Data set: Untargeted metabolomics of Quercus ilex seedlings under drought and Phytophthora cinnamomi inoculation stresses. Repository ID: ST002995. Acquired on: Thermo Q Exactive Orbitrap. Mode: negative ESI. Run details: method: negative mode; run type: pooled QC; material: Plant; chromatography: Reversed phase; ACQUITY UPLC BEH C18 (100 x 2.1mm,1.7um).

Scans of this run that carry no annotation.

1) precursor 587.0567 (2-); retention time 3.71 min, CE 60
picco 90.4850 int. 59, picco 91.4592 int. 317, picco 95.0144 int. 63, picco 117.0344 int. 68, picco 125.0246 int. 169, picco 145.0299 int. 149, picco 147.0448 int. 73, picco 161.0247 int. 88, picco 169.0141 int. 90, picco 175.0397 int. 114, picco 189.0214 int. 74, picco 199.0410 int. 68, picco 201.0199 int. 76, picco 211.7592 int. 61, picco 215.5247 int. 65, picco 229.0152 int. 115, picco 231.0290 int. 93, picco 249.0424 int. 114, picco 257.0105 int. 151, picco 274.0134 int. 98, picco 275.0195 int. 138, picco 299.9900 int. 59, picco 300.9987 int. 1000, picco 327.0150 int. 74, picco 442.9913 int. 76, picco 1117.9504 int. 70.

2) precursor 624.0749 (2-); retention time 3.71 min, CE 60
picco 91.4589 int. 139, picco 95.0137 int. 86, picco 109.0296 int. 55, picco 117.0347 int. 65, picco 119.0498 int. 69, picco 121.0296 int. 58, picco 123.0086 int. 81, picco 123.0453 int. 112, picco 125.0244 int. 90, picco 145.0298 int. 124, picco 147.0448 int. 52, picco 151.0405 int. 82, picco 161.0247 int. 103, picco 173.0244 int. 102, picco 175.0401 int. 74, picco 185.0249 int. 75, picco 201.0189 int. 73, picco 203.0355 int. 75, picco 217.0138 int. 62, picco 229.0147 int. 121, picco 231.0302 int. 132, picco 245.0096 int. 74, picco 249.0401 int. 330, picco 275.0203 int. 218, picco 283.9969 int. 106, picco 299.9895 int. 94, picco 300.9991 int. 1000, picco 654.7534 int. 57.

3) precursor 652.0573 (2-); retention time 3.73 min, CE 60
picco 91.4593 int. 376, picco 109.0294 int. 469, picco 123.0451 int. 378, picco 125.0243 int. 893, picco 133.0298 int. 167, picco 137.0243 int. 404, picco 145.0292 int. 445, picco 147.0449 int. 194, picco 149.0243 int. 189, picco 151.0400 int. 253, picco 163.0403 int. 202, picco 169.0145 int. 515, picco 175.0400 int. 183, picco 203.0352 int. 221, picco 203.0711 int. 163, picco 229.0142 int. 286, picco 231.0300 int. 285, picco 245.0820 int. 307, picco 249.0398 int. 606, picco 275.0195 int. 866, picco 289.0715 int. 937, picco 299.0194 int. 262, picco 299.9911 int. 209, picco 300.9989 int. 1000, picco 315.0146 int. 261, picco 343.0107 int. 430, picco 349.0341 int. 248, picco 458.0268 int. 228.

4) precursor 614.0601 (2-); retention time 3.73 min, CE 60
picco 109.0293 int. 148, picco 117.0349 int. 142, picco 119.6758 int. 96, picco 123.0457 int. 173, picco 124.0172 int. 104, picco 125.0245 int. 385, picco 137.0247 int. 246, picco 145.0298 int. 186, picco 169.0143 int. 312, picco 173.0240 int. 104, picco 174.0316 int. 102, picco 185.0240 int. 98, picco 187.0405 int. 128, picco 201.0187 int. 104, picco 203.0349 int. 134, picco 228.0062 int. 127, picco 229.0149 int. 296, picco 245.0091 int. 153, picco 249.0417 int. 122, picco 257.0083 int. 156, picco 275.0197 int. 700, picco 289.0725 int. 242, picco 297.0041 int. 161, picco 299.0201 int. 246, picco 299.9919 int. 290, picco 300.9996 int. 1000, picco 322.9810 int. 238, picco 830.2339 int. 108.

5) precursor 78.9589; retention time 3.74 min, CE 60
picco 62.9642 int. 7, picco 78.9591 int. 1000.

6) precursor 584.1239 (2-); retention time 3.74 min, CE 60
picco 83.0138 int. 63, picco 91.4605 int. 117, picco 93.0345 int. 68, picco 105.0345 int. 72, picco 109.0294 int. 231, picco 121.0302 int. 70, picco 122.0377 int. 59, picco 123.0451 int. 233, picco 124.0173 int. 57, picco 125.0244 int. 1000, picco 133.0294 int. 86, picco 137.0244 int. 120, picco 139.0401 int. 80, picco 149.0247 int. 85, picco 151.0399 int. 236, picco 161.0244 int. 234, picco 163.0040 int. 73, picco 164.0111 int. 75, picco 167.0352 int. 157, picco 175.0401 int. 130, picco 177.0197 int. 379, picco 199.0399 int. 113, picco 243.0308 int. 152, picco 245.0831 int. 112, picco 287.0555 int. 76, picco 289.0722 int. 305, picco 407.0778 int. 178, picco 767.0798 int. 62.

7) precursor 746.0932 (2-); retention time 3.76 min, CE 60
picco 109.0296 int. 421, picco 123.0450 int. 366, picco 125.0243 int. 1000, picco 133.0296 int. 192, picco 137.0244 int. 335, picco 145.0295 int. 144, picco 151.0401 int. 260, picco 161.0247 int. 465, picco 163.0409 int. 152, picco 175.0401 int. 238, picco 177.0194 int. 182, picco 185.0241 int. 116, picco 187.0405 int. 112, picco 229.0147 int. 174, picco 231.0294 int. 116, picco 245.0818 int. 201, picco 249.0405 int. 207, picco 255.0302 int. 165, picco 257.0090 int. 99, picco 275.0186 int. 269, picco 287.0567 int. 112, picco 289.0719 int. 701, picco 298.9857 int. 118, picco 299.9913 int. 216, picco 300.9983 int. 549, picco 407.0767 int. 473, picco 467.0299 int. 296, picco 493.0060 int. 319.

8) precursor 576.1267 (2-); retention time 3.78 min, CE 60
picco 83.0140 int. 53, picco 91.4609 int. 41, picco 109.0295 int. 161, picco 121.0298 int. 49, picco 122.0373 int. 67, picco 123.0451 int. 270, picco 125.0244 int. 1000, picco 133.0292 int. 101, picco 137.0246 int. 116, picco 149.0244 int. 60, picco 151.0400 int. 308, picco 161.0242 int. 262, picco 162.0325 int. 40, picco 163.0039 int. 47, picco 164.0116 int. 51, picco 165.0190 int. 51, picco 175.0403 int. 123, picco 177.0184 int. 86, picco 199.0402 int. 50, picco 217.0505 int. 52, picco 243.0298 int. 140, picco 245.0463 int. 49, picco 245.0822 int. 68, picco 255.0306 int. 60, picco 287.0557 int. 92, picco 289.0721 int. 246, picco 405.0615 int. 40, picco 407.0757 int. 117.

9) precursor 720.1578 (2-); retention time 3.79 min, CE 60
picco 109.0296 int. 152, picco 123.0451 int. 167, picco 125.0243 int. 1000, picco 133.0293 int. 144, picco 137.0246 int. 128, picco 147.0451 int. 44, picco 151.0403 int. 192, picco 159.0447 int. 42, picco 161.0244 int. 314, picco 162.0314 int. 39, picco 163.0041 int. 39, picco 164.0118 int. 54, picco 167.0352 int. 40, picco 175.0402 int. 102, picco 177.0190 int. 118, picco 199.0400 int. 40, picco 203.0719 int. 40, picco 217.0506 int. 44, picco 243.0295 int. 228, picco 245.0459 int. 84, picco 245.0816 int. 71, picco 255.0303 int. 67, picco 261.0406 int. 66, picco 269.0449 int. 43, picco 287.0562 int. 148, picco 289.0720 int. 255, picco 405.0589 int. 52, picco 407.0762 int. 165.

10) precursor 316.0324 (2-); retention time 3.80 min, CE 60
picco 50.4562 int. 248, picco 53.9096 int. 311, picco 54.1418 int. 281, picco 55.0325 int. 256, picco 63.8549 int. 251, picco 65.5556 int. 291, picco 66.0578 int. 302, picco 82.9854 int. 290, picco 95.0135 int. 579, picco 123.0095 int. 576, picco 124.0166 int. 530, picco 125.0244 int. 1000, picco 127.5601 int. 344, picco 152.7734 int. 328, picco 169.0142 int. 626, picco 175.3442 int. 372, picco 300.9996 int. 535, picco 337.7765 int. 434, picco 352.9029 int. 421, picco 448.1167 int. 476.

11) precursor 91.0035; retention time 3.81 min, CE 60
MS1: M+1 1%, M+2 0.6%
picco 57.8279 int. 792, picco 68.3684 int. 855, picco 71.9827 int. 1000, picco 72.1447 int. 878, picco 78.8688 int. 878.

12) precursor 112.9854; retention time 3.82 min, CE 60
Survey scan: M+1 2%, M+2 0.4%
picco 68.9958 int. 1000.

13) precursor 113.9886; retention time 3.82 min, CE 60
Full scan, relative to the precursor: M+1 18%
picco 68.9958 int. 1000, picco 69.9991 int. 944, picco 113.9889 int. 47.

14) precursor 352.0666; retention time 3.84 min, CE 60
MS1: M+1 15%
picco 61.9884 int. 1000.

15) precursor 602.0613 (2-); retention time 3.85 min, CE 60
picco 91.4613 int. 216, picco 105.0349 int. 173, picco 109.0295 int. 332, picco 117.0349 int. 161, picco 123.0451 int. 342, picco 125.0245 int. 367, picco 137.0247 int. 327, picco 145.0298 int. 373, picco 151.0402 int. 167, picco 159.0451 int. 167, picco 163.0394 int. 169, picco 173.0249 int. 184, picco 185.0257 int. 177, picco 201.0196 int. 166, picco 203.0362 int. 170, picco 229.0142 int. 224, picco 231.0302 int. 183, picco 245.0828 int. 214, picco 249.0411 int. 300, picco 257.0075 int. 242, picco 273.0043 int. 167, picco 275.0203 int. 650, picco 289.0725 int. 645, picco 299.9916 int. 179, picco 300.9991 int. 1000, picco 457.0226 int. 205, picco 467.0249 int. 686, picco 493.0061 int. 392.

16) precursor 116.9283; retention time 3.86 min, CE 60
picco 99.9258 int. 855, picco 116.9286 int. 1000.

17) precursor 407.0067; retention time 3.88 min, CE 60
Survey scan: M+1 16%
picco 99.9258 int. 465, picco 116.9286 int. 1000.

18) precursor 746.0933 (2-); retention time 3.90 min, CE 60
picco 109.0295 int. 411, picco 123.0453 int. 424, picco 125.0244 int. 1000, picco 133.0295 int. 174, picco 137.0244 int. 509, picco 145.0295 int. 168, picco 151.0403 int. 290, picco 161.0245 int. 486, picco 163.0398 int. 163, picco 165.0197 int. 143, picco 175.0401 int. 286, picco 187.0403 int. 151, picco 201.0198 int. 156, picco 203.0351 int. 154, picco 203.0709 int. 202, picco 229.0145 int. 224, picco 245.0092 int. 149, picco 245.0814 int. 249, picco 249.0401 int. 369, picco 255.0296 int. 208, picco 270.9883 int. 165, picco 275.0191 int. 418, picco 289.0722 int. 898, picco 299.9908 int. 242, picco 300.9990 int. 952, picco 407.0764 int. 561, picco 467.0254 int. 433, picco 493.0054 int. 398.

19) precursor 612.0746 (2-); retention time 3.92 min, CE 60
picco 91.4595 int. 117, picco 109.0291 int. 50, picco 117.0347 int. 54, picco 123.0451 int. 78, picco 125.0245 int. 114, picco 133.0294 int. 44, picco 145.0295 int. 83, picco 147.0450 int. 51, picco 151.0399 int. 50, picco 159.0452 int. 56, picco 161.0240 int. 48, picco 163.0403 int. 48, picco 173.0240 int. 59, picco 175.0397 int. 55, picco 200.0112 int. 57, picco 201.0192 int. 83, picco 203.0351 int. 71, picco 229.0145 int. 135, picco 231.0297 int. 80, picco 245.0096 int. 58, picco 245.0824 int. 44, picco 249.0406 int. 242, picco 257.0094 int. 62, picco 275.0199 int. 229, picco 283.9962 int. 59, picco 289.0717 int. 76, picco 299.9897 int. 78, picco 300.9990 int. 1000.

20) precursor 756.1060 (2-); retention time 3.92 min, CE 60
picco 123.0094 int. 53, picco 123.0450 int. 98, picco 125.0243 int. 233, picco 133.0295 int. 54, picco 137.0246 int. 89, picco 145.0299 int. 117, picco 151.0405 int. 58, picco 161.0247 int. 100, picco 173.0243 int. 72, picco 175.0406 int. 68, picco 177.0200 int. 84, picco 187.0394 int. 55, picco 189.0199 int. 55, picco 201.0193 int. 87, picco 203.0353 int. 83, picco 229.0144 int. 133, picco 231.0296 int. 69, picco 245.0085 int. 55, picco 245.0808 int. 62, picco 249.0405 int. 222, picco 257.0100 int. 99, picco 275.0197 int. 318, picco 283.9958 int. 54, picco 289.0721 int. 132, picco 299.9891 int. 63, picco 300.9994 int. 1000, picco 302.0034 int. 72, picco 450.9894 int. 71.

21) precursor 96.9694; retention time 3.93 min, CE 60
picco 78.9590 int. 1000, picco 96.9696 int. 94.

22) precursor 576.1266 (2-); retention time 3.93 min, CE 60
picco 83.0138 int. 63, picco 91.4588 int. 95, picco 93.0344 int. 59, picco 108.0219 int. 55, picco 109.0295 int. 200, picco 121.0299 int. 41, picco 122.0374 int. 70, picco 123.0452 int. 291, picco 125.0244 int. 1000, picco 133.0292 int. 112, picco 137.0249 int. 110, picco 149.0248 int. 40, picco 151.0400 int. 328, picco 159.0450 int. 42, picco 161.0244 int. 301, picco 163.0035 int. 46, picco 164.0111 int. 47, picco 165.0192 int. 41, picco 175.0401 int. 128, picco 177.0192 int. 96, picco 199.0404 int. 48, picco 203.0720 int. 47, picco 243.0302 int. 150, picco 245.0451 int. 56, picco 255.0299 int. 68, picco 287.0552 int. 54, picco 289.0721 int. 183, picco 407.0764 int. 102.

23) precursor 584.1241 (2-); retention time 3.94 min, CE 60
picco 83.0136 int. 80, picco 93.0346 int. 93, picco 109.0295 int. 183, picco 121.0291 int. 77, picco 122.0374 int. 85, picco 123.0451 int. 250, picco 124.0171 int. 62, picco 125.0243 int. 1000, picco 133.0293 int. 111, picco 137.0246 int. 132, picco 139.0401 int. 63, picco 149.0244 int. 69, picco 151.0400 int. 328, picco 161.0246 int. 238, picco 163.0039 int. 62, picco 164.0115 int. 71, picco 165.0198 int. 89, picco 167.0352 int. 168, picco 175.0400 int. 132, picco 177.0195 int. 254, picco 187.0405 int. 90, picco 199.0394 int. 93, picco 243.0298 int. 128, picco 245.0467 int. 68, picco 255.0298 int. 87, picco 287.0551 int. 109, picco 289.0724 int. 306, picco 407.0765 int. 121.

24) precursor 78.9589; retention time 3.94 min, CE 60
picco 62.9641 int. 6, picco 78.9591 int. 1000.

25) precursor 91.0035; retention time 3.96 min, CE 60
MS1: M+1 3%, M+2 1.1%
picco 52.7847 int. 802, picco 55.0253 int. 730, picco 62.9329 int. 746, picco 68.5447 int. 758, picco 73.5454 int. 1000, picco 85.6340 int. 914.

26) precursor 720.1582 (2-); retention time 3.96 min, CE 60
picco 109.0297 int. 130, picco 121.0298 int. 56, picco 123.0452 int. 123, picco 125.0244 int. 1000, picco 133.0295 int. 95, picco 137.0243 int. 119, picco 149.0247 int. 49, picco 151.0401 int. 170, picco 159.0449 int. 38, picco 161.0245 int. 326, picco 163.0038 int. 39, picco 164.0119 int. 63, picco 165.0197 int. 60, picco 175.0404 int. 154, picco 177.0196 int. 94, picco 199.0404 int. 77, picco 201.0556 int. 37, picco 203.0709 int. 55, picco 217.0507 int. 54, picco 219.0310 int. 37, picco 243.0296 int. 222, picco 245.0455 int. 64, picco 245.0821 int. 70, picco 255.0293 int. 55, picco 287.0562 int. 180, picco 289.0720 int. 240, picco 405.0612 int. 42, picco 407.0776 int. 145.

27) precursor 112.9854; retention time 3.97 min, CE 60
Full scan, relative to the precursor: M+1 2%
picco 68.9958 int. 1000.

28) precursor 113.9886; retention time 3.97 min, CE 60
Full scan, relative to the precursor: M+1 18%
picco 68.9958 int. 1000, picco 69.9991 int. 971, picco 113.9890 int. 50.

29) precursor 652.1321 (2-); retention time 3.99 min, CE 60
picco 91.4581 int. 64, picco 108.0218 int. 49, picco 109.0296 int. 177, picco 123.0452 int. 177, picco 125.0244 int. 1000, picco 133.0297 int. 90, picco 137.0246 int. 97, picco 149.0248 int. 73, picco 150.0326 int. 72, picco 151.0403 int. 272, picco 161.0245 int. 257, picco 169.0150 int. 130, picco 175.0409 int. 84, picco 177.0189 int. 52, picco 187.0415 int. 48, picco 199.0415 int. 44, picco 203.0719 int. 78, picco 205.0506 int. 77, picco 217.0517 int. 59, picco 243.0301 int. 158, picco 245.0446 int. 65, picco 245.0823 int. 83, picco 255.0311 int. 62, picco 269.0455 int. 80, picco 287.0574 int. 78, picco 289.0718 int. 351, picco 303.0522 int. 48, picco 407.0772 int. 135.

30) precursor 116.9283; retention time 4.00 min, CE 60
picco 73.0295 int. 48, picco 99.9258 int. 901, picco 116.9286 int. 1000.
